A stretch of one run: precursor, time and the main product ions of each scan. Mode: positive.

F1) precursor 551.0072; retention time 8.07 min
118.963|444,133.973|322,185.952|427,204.957|483,212.912|400
246.914|433,247.927|183,258.979|444,274.887|289,285.812|555
288.850|416,302.842|316,311.295|233,311.333|483,324.842|194
341.927|411,424.332|216,429.098|422,453.940|505,453.992|294
482.985|411,526.849|500,527.983|488,533.441|272,536.150|744
537.004|999,537.989|855,548.640|505

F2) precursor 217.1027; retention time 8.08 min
216.102|480,216.145|215,217.103|999

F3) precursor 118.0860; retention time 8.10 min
115.965|123,118.086|999

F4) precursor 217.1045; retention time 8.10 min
171.950|168,217.104|999

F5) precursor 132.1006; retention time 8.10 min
86.098|999,109.022|517,110.017|668,110.058|532,127.961|361

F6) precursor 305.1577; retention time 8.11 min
91.054|82,122.016|20,162.909|49,194.867|62,228.870|40
258.878|95,281.908|89,285.252|66,285.811|123,305.157|999

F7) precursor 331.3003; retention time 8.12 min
149.097|80,209.227|145,261.904|159,285.828|156,295.271|117
302.825|135,313.295|209,314.292|154,329.186|280,331.305|999

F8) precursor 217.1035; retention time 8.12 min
90.977|283,217.104|999

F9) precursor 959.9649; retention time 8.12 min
117.145|341,339.321|241,351.331|272,370.073|62,393.360|234
398.230|41,500.939|238,514.786|41,522.327|124,551.424|165
576.655|245,626.350|210,657.014|138,665.433|176,764.532|183
791.538|158,839.562|220,866.380|379,879.969|317,934.834|121
950.551|303,957.884|420,959.973|999

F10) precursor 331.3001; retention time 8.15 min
109.104|200,149.059|200,162.903|221,208.122|174,272.865|156
284.809|424,285.811|197,309.899|209,311.283|239,313.291|233
325.819|206,329.220|212,331.299|999

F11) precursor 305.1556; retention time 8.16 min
82.989|105,107.034|114,107.088|88,162.908|117,164.105|111
224.999|124,233.894|57,281.892|117,288.863|99,290.009|107
303.192|120,303.284|133,305.160|999

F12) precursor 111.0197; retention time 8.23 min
88.009|931,98.998|904,102.092|351,106.011|999

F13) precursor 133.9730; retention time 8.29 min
87.073|117,87.101|311,115.966|227,117.964|191,119.967|237
133.975|999

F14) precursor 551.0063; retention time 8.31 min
215.045|239,267.175|250,271.886|300,282.291|288,285.818|138
324.850|300,330.766|181,330.962|288,339.944|155,367.703|167
375.190|181,383.943|230,393.867|202,411.306|153,421.997|317
433.948|202,480.990|288,503.791|199,510.414|150,527.991|435
533.285|132,537.004|999,537.508|210,538.000|138,540.020|282
543.694|225,548.394|297,548.477|297

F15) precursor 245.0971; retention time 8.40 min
110.081|131,124.086|136,184.886|55,187.102|171,192.113|180
227.135|131,245.100|999

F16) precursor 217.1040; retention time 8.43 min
82.943|120,158.963|94,200.924|76,217.104|999

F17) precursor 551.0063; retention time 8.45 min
162.905|105,190.904|132,208.893|234,248.915|136,251.177|100
278.905|136,283.230|194,297.080|105,305.189|105,385.049|102
392.786|105,414.978|132,417.769|102,425.753|127,453.965|153
462.968|125,482.271|146,505.028|117,505.841|163,527.979|117
528.491|299,529.026|153,535.605|215,536.999|999,537.512|136
548.407|117,549.229|109,549.411|100

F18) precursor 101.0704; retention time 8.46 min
100.117|124,101.072|999

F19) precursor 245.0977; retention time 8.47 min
190.884|37,203.082|37,217.183|76,245.099|999

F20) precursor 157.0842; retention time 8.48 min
115.964|370,157.086|999

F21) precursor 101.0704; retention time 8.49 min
101.070|999,101.126|220

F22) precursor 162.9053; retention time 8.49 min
122.072|999,143.994|264,162.907|305

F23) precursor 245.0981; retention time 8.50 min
230.065|175,242.993|46,245.101|999

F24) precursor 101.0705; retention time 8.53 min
100.077|132,100.496|150,101.072|999

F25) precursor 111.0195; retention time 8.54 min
92.946|999

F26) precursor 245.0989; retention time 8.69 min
121.102|165,124.089|139,165.114|108,178.960|95,217.090|79
226.103|134,245.098|999

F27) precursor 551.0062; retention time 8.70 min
115.963|263,133.975|428,184.888|245,222.904|334,271.120|321
282.276|410,282.820|281,296.250|299,297.256|250,313.277|490
322.914|308,338.883|103,362.219|415,371.222|343,447.297|277
451.960|384,469.399|379,470.798|112,472.876|174,504.977|357
505.395|80,527.985|459,535.396|54,535.507|401,536.959|290
537.001|999,537.478|384

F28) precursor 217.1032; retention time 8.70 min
200.115|117,217.105|999

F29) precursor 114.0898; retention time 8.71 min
114.089|999

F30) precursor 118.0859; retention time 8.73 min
78.692|37,99.934|159,118.086|999

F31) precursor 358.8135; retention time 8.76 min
135.972|549,162.900|307,175.150|318,188.905|554,190.899|999
191.898|456,225.221|445,263.228|554,269.266|274,285.817|77
331.867|390,353.913|307,356.295|604,357.190|434

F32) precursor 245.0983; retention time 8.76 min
132.990|44,209.187|190,245.100|999

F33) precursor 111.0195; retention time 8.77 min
110.071|999,110.782|105,111.070|459,111.097|189

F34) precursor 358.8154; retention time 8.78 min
80.947|469,185.087|431,190.906|999,191.125|378,244.845|666
281.249|522,316.215|636,329.191|401,357.185|537

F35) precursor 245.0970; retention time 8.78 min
104.949|266,124.084|354,171.080|245,176.064|195,197.993|159
228.905|59,245.097|999

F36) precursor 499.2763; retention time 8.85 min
175.949|186,191.906|320,201.179|48,231.095|159,284.814|361
302.820|329,309.286|170,318.777|221,325.090|73,457.019|137
497.229|164,499.276|999

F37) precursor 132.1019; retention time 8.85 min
86.098|318,103.131|44,132.100|999

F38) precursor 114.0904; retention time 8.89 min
96.085|176,114.091|999

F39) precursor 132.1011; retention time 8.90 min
86.097|591,99.514|211,100.327|80,100.510|209,100.693|100
132.100|999

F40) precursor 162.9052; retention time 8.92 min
120.978|973,121.077|999

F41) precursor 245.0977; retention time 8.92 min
80.948|207,107.966|130,124.087|110,171.097|118,185.073|175
187.117|56,198.184|116,227.139|89,245.098|999

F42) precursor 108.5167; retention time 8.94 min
108.056|999

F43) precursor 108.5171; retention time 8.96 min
108.078|845,108.517|999

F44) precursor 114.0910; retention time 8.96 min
113.069|73,114.091|999,114.110|133

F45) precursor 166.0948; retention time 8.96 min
109.076|222,124.084|676,166.096|999

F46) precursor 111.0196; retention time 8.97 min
108.517|999

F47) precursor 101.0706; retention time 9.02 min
101.070|999

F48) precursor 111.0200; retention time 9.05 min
93.977|999

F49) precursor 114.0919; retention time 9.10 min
114.090|999

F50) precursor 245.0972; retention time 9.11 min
204.121|93,245.099|999

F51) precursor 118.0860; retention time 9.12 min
118.089|999,118.125|303

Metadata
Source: Homo sapiens
MS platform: maXis
Preparation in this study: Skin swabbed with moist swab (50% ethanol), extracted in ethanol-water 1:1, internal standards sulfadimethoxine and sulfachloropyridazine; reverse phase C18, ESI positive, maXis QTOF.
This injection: method: C18 reverse phase, ESI positive, maXis; material: facial skin swab; extract: ethanol-water 1:1; clinical group: healthy
Title: Shiseido skin samples
